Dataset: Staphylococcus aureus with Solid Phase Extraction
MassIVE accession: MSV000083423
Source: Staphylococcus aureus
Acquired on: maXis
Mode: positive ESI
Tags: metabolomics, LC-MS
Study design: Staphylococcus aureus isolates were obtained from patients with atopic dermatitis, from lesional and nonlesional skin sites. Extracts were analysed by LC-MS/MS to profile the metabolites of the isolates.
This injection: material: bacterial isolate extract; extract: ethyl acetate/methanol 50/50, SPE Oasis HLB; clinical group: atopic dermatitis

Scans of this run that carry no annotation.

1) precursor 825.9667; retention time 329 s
mass,Abundance
175.0226,58.8
224.1381,30.0
245.8809,31.3
272.1566,60.0
289.1761,42.5
290.9024,62.5
337.8962,68.8
339.8979,22.5
356.9066,83.7
357.9075,43.8
384.9930,30.0
401.2255,55.0
414.2608,100.0
435.1111,22.5
437.1821,75.0
449.9357,40.0
469.8999,42.5
474.9319,18.8
478.9609,30.0
515.1975,68.8
524.9620,22.5
540.7366,73.7
542.8481,43.8
561.9358,32.5
579.9388,36.3
582.9252,45.0
637.3741,52.5
671.9669,47.5
693.9113,22.5
693.9578,47.5
695.9562,47.5
740.9717,31.3
761.0828,31.3
781.9766,42.5
799.8383,25.0
801.0737,37.5

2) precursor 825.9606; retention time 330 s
mass,Abundance
191.0778,7.1
245.8957,5.6
247.9340,5.3
250.8849,4.2
272.9310,7.4
298.0363,3.5
319.9330,6.7
322.9249,11.2
335.9110,6.6
337.9092,5.3
357.8889,13.4
401.9525,6.7
405.0946,4.9
449.8936,11.3
469.9095,4.5
540.9283,4.5
542.2760,3.6
560.9884,7.5
561.9301,10.2
563.9423,4.5
579.9299,3.8
581.8762,3.5
581.9031,3.6
581.9373,7.5
604.9397,8.0
621.0414,6.0
690.0019,6.6
693.9417,10.2
695.9501,8.5
703.1064,7.3
711.9514,4.9
786.9760,4.2
792.1244,3.8
807.9195,5.0
822.9670,6.1
825.9684,100.0

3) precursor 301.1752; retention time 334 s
mass,Abundance
123.1231,15.6
159.0204,18.6
160.0359,22.4
187.1521,10.9
221.1438,13.6
277.8582,11.2
279.0825,11.5
279.9185,8.9
299.1753,16.2
299.2232,9.7
301.1768,100.0

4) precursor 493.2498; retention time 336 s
mass,Abundance
176.9880,14.2
194.9931,27.2
251.1280,6.5
259.0111,18.7
292.9028,5.2
299.1666,12.0
299.2573,19.4
303.6948,11.0
306.0048,12.7
313.2794,11.0
323.7843,12.2
373.2324,4.0
389.1287,14.0
433.4329,11.2
433.7792,11.0
454.1830,10.0
476.2303,7.0
493.2446,100.0

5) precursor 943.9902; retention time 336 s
mass,Abundance
158.9134,11.0
267.0574,21.4
299.2595,10.0
339.2516,18.9
341.1917,17.8
363.1997,18.2
408.0214,11.4
414.1979,7.1
423.1628,14.2
457.1912,12.5
458.1196,18.2
489.0963,9.6
523.4665,9.6
528.0494,25.3
532.7090,13.2
643.0460,12.1
681.3044,4.3
690.9946,17.1
697.0289,14.6
749.2919,16.4
775.1332,10.3
780.9775,5.0
812.7062,4.6
826.3635,14.2
859.0297,9.6
905.1665,8.2
943.9902,100.0

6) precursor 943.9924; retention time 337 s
mass,Abundance
173.0813,15.0
219.0495,11.7
419.2436,14.4
546.2196,8.4
557.7186,10.4
575.3150,3.5
606.0734,5.3
662.0114,13.7
773.7708,4.0
775.0080,11.1
849.0276,7.1
883.6042,8.4
897.6432,4.4
910.9850,6.9
943.9916,100.0

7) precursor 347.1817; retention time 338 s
mass,Abundance
149.0265,31.4
230.9104,17.1
267.0156,22.9
344.1844,5.2
347.1792,100.0

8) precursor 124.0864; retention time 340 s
mass,Abundance
123.0759,7.6
123.9609,14.4
124.0873,100.0
124.1957,3.5
124.2879,6.7

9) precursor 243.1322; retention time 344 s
mass,Abundance
91.8946,41.9
146.1439,100.0
182.0719,83.7

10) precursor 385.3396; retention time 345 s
mass,Abundance
130.0833,8.3
269.1281,11.0
322.3031,12.0
363.8477,3.9
366.2764,18.2
367.2890,6.1
385.3445,100.0

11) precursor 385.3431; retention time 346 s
mass,Abundance
109.1007,8.9
175.1023,8.5
185.0609,6.1
287.9943,8.9
322.2740,10.2
322.3064,11.1
345.9772,2.9
364.9841,8.3
366.9900,12.4
385.3425,100.0

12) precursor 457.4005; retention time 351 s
mass,Abundance
116.0682,14.6
137.1294,6.1
204.9711,6.7
207.0121,5.2
269.1131,4.6
307.9200,7.2
308.2898,7.4
316.9356,4.4
369.2170,2.7
380.3148,4.5
398.3223,6.3
401.2872,4.8
420.9868,7.3
457.4005,100.0

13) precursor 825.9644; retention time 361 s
mass,Abundance
175.0878,8.7
196.9172,7.6
254.9397,8.2
257.1438,10.4
259.9098,10.2
261.1660,8.9
263.9013,6.9
286.1228,7.1
297.9207,9.1
302.1597,7.3
331.1422,8.0
340.8793,3.5
399.8918,4.9
430.1744,7.5
454.8004,5.8
469.8990,20.2
470.8903,7.8
471.9043,6.2
491.8515,8.4
499.9558,8.0
559.9124,5.8
581.9385,6.4
607.5689,4.2
644.0215,8.6
655.8242,6.0
665.1599,2.2
693.9332,14.2
694.9592,8.2
731.4429,4.9
762.0925,2.2
783.1102,5.6
790.0102,6.7
822.0294,6.0
823.0174,4.7
824.3997,9.1
825.9686,100.0

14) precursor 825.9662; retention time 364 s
mass,Abundance
192.8989,8.4
227.2755,6.7
232.9156,10.9
244.0894,5.6
245.8940,12.1
247.8839,15.5
247.9651,8.8
273.8839,12.1
320.9221,9.5
337.8971,7.7
358.8860,7.2
393.0340,13.2
419.9247,5.8
432.7233,10.2
436.9653,7.9
439.9733,9.3
449.9085,12.1
468.1107,12.3
470.8896,12.3
472.9809,8.4
474.1505,7.2
505.7250,9.1
537.4990,7.0
543.9540,14.4
544.2548,8.6
581.9283,31.5
673.9528,8.8
693.9178,7.9
693.9570,11.1
695.8486,10.9
695.9797,8.4
765.4487,11.8
769.0378,6.7
775.7972,15.5
823.0086,5.3
825.9609,100.0

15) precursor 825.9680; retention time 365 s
mass,Abundance
181.0597,14.5
213.0591,19.9
245.8875,43.9
276.0186,5.0
319.9336,22.2
337.9032,41.2
342.2073,23.5
388.1416,33.9
397.9232,23.5
411.9494,12.7
428.2566,15.4
565.9482,15.8
581.9120,22.2
581.9553,9.5
583.9331,27.1
622.9944,12.2
673.9219,13.1
693.9797,11.8
695.8700,13.6
696.9348,19.0
793.0763,17.7
823.4513,14.5
825.9731,100.0

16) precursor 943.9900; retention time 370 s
mass,Abundance
301.8354,18.3
332.8491,5.9
347.1727,9.8
419.1658,7.2
420.9861,10.1
423.1960,14.9
424.9616,13.3
434.1934,6.4
454.9406,6.9
645.3544,8.5
649.2950,11.2
789.9806,12.5
898.8768,8.8
904.7751,6.9
943.9861,100.0

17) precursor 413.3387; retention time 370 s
mass,Abundance
129.0960,8.5
169.0148,8.2
171.0851,17.2
176.0990,15.6
195.1060,7.6
207.1025,9.8
225.2249,9.8
308.2946,42.6
340.2147,3.6
343.7840,6.6
355.2358,6.8
367.3366,6.6
371.2789,8.7
372.1208,9.0
395.3299,16.1
397.2328,15.0
397.3102,11.7
398.2121,10.1
398.2989,12.0
413.3331,100.0

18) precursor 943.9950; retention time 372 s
mass,Abundance
215.1353,9.0
226.9421,11.9
266.9527,9.7
352.7720,13.5
358.9821,8.3
402.9259,12.8
407.0299,9.5
596.8252,11.6
631.1527,8.8
637.6433,3.3
669.6035,6.7
755.5139,18.3
839.3576,8.3
870.1246,5.5
900.7499,2.9
901.0750,8.8
940.4863,6.4
941.5405,4.3
943.9936,100.0

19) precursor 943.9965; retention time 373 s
mass,Abundance
272.9673,12.3
325.2305,20.7
364.7657,14.2
366.3384,7.4
378.1793,11.3
395.2003,16.8
438.9471,9.7
531.0194,16.5
633.4242,6.8
643.1374,10.7
743.7169,10.0
745.6656,15.5
767.4661,11.3
836.6921,12.0
847.0385,4.5
862.9542,14.6
883.7007,11.0
889.0314,5.2
895.9645,8.7
904.2729,8.1
943.9930,100.0

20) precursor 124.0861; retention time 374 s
mass,Abundance
123.9899,23.0
124.0857,100.0

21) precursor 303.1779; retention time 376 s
mass,Abundance
137.0009,10.1
171.0164,15.5
229.1395,8.1
237.0945,14.8
265.1867,4.3
267.2047,9.2
279.1384,7.9
298.8613,7.9
299.9564,4.5
300.9561,13.5
301.1421,6.5
301.2066,4.0
303.1790,100.0

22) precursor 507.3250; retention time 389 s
mass,Abundance
242.9174,46.9
304.0628,62.1
314.8740,72.7
377.2102,96.9
379.9831,100.0
424.1840,62.1
459.0408,22.7
462.8221,56.1

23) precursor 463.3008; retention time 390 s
mass,Abundance
155.0690,7.8
195.1356,5.5
243.9461,5.5
249.1125,7.3
252.1190,8.7
309.0916,10.6
337.0763,6.4
343.0698,3.6
345.2383,6.2
352.9570,7.3
356.9994,6.6
396.9704,5.1
398.0228,8.0
424.1433,5.3
463.3077,100.0

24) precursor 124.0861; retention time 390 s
mass,Abundance
124.0349,9.3
124.0863,100.0
124.1670,4.3

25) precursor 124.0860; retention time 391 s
mass,Abundance
123.0917,16.9
123.1039,14.2
124.0212,11.5
124.0384,13.0
124.0868,100.0

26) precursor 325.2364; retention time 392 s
mass,Abundance
171.1344,25.8
267.2607,47.0
274.8457,59.1
285.2724,47.0
304.2892,60.6
323.1165,78.8
323.2585,100.0

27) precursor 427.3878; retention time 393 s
mass,Abundance
102.0531,8.9
120.0620,15.2
141.0545,8.4
159.0821,11.5
223.1513,10.5
262.1639,8.9
310.2742,21.4
364.3708,4.4
365.1447,6.1
381.3978,4.2
411.2751,6.1
411.3205,34.3
412.3223,11.7
427.3866,100.0

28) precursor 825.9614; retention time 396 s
mass,Abundance
243.8978,11.9
245.8736,10.8
261.9123,11.1
274.9273,13.7
299.2715,12.7
315.8981,16.4
333.9049,4.5
336.8919,5.0
389.2195,9.5
405.1809,14.0
421.0268,9.5
426.7084,4.7
439.2307,9.2
451.9052,12.7
467.9094,6.9
523.9452,9.8
528.9998,4.5
550.5881,4.0
579.9472,9.8
581.9312,25.6
582.8998,7.1
584.9029,13.2
593.1965,6.1
693.8343,8.4
693.9587,26.1
711.9233,6.9
767.3246,9.0
825.9589,100.0

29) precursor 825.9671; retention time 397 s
mass,Abundance
87.0034,17.9
218.8837,16.7
226.9521,14.6
245.8983,12.5
252.9263,14.9
263.8602,11.9
263.9026,12.2
284.8973,6.0
319.9325,12.2
330.6605,6.9
337.8959,16.7
355.9100,14.6
357.9015,10.4
409.2433,14.3
449.9001,7.8
487.9196,14.3
523.8610,10.7
539.6807,10.4
541.9547,12.2
581.9506,9.9
583.9282,13.7
586.1732,14.3
653.9365,8.1
693.8091,8.4
693.9334,6.3
695.9177,13.1
700.7103,13.7
825.9620,100.0

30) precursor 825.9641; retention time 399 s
mass,Abundance
187.9458,12.7
198.9767,2.5
245.9448,11.1
266.8676,10.2
282.9791,8.8
286.1027,10.2
331.2690,10.2
337.8991,10.0
341.9023,8.0
429.9033,2.7
431.9403,6.6
447.9113,4.5
449.9074,8.4
469.8657,11.1
471.9214,10.2
485.5165,2.3
518.9559,5.9
523.8810,3.5
530.1440,7.0
537.0322,4.7
561.8855,6.6
581.9161,12.1
582.9596,5.7
669.6376,4.1
677.9666,6.6
693.9577,10.9
694.9983,7.6
695.9399,15.4
703.7463,7.6
767.4569,8.2
769.4739,7.8
823.0126,8.4
824.4583,8.4
825.9707,100.0

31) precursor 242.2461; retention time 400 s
mass,Abundance
102.0872,1.8
242.2471,100.0

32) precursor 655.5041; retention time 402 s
mass,Abundance
176.0343,9.8
283.0201,4.6
339.1362,5.1
339.2487,100.0
340.2193,4.6
340.2555,37.9
342.2526,7.5
358.8878,5.9
393.2325,5.6
429.2859,6.3
453.2066,10.4
518.7795,6.1
546.1731,6.5
614.9156,8.5
653.4088,5.9

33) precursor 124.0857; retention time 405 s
mass,Abundance
113.9592,18.6
124.0855,100.0

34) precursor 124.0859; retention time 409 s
mass,Abundance
115.9597,12.7
124.0865,100.0

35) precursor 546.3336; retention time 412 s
mass,Abundance
263.0424,47.0
264.0463,18.9
305.1216,9.1
319.1085,63.1
320.1075,11.9
375.1285,7.8
375.1668,68.8
376.1309,6.8
376.1725,32.2
413.1953,5.5
423.2815,6.6
431.2355,54.9
487.2982,100.0
488.2950,38.1
489.2694,5.5
509.2794,6.8
544.3567,8.3

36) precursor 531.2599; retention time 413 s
mass,Abundance
110.0699,5.9
311.2985,4.4
322.9850,10.6
375.1706,5.7
377.1779,8.1
431.2344,6.5
433.2590,5.1
487.2926,10.9
488.2827,11.5
488.3110,6.8
489.3176,5.7
518.9988,9.0
523.4771,10.0
531.2591,100.0

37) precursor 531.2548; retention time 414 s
mass,Abundance
169.1136,7.3
205.1408,4.2
211.9441,7.6
254.2065,8.9
263.0501,35.9
315.9251,6.7
319.1032,10.9
320.0841,8.9
375.1700,9.6
376.1662,8.0
403.0034,9.4
431.1342,9.4
487.2990,7.6
489.2986,6.9
515.1678,6.7
528.1340,5.1
531.2593,100.0

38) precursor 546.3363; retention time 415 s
mass,Abundance
119.0819,39.6
251.1810,21.3
263.0418,51.1
264.0541,26.7
280.1346,14.2
319.0865,31.6
319.1153,22.2
351.2667,23.1
375.1305,16.0
375.1733,38.2
376.1830,20.9
431.2233,48.0
456.9686,7.6
460.3766,5.3
487.2986,100.0
488.2879,25.3
488.3264,21.8
489.3002,13.3
509.1006,20.0

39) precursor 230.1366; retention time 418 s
mass,Abundance
97.1021,31.9
109.1048,25.8
131.1422,7.4
184.9898,28.2
230.1360,100.0

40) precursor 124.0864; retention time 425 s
mass,Abundance
79.0532,17.7
124.0864,100.0
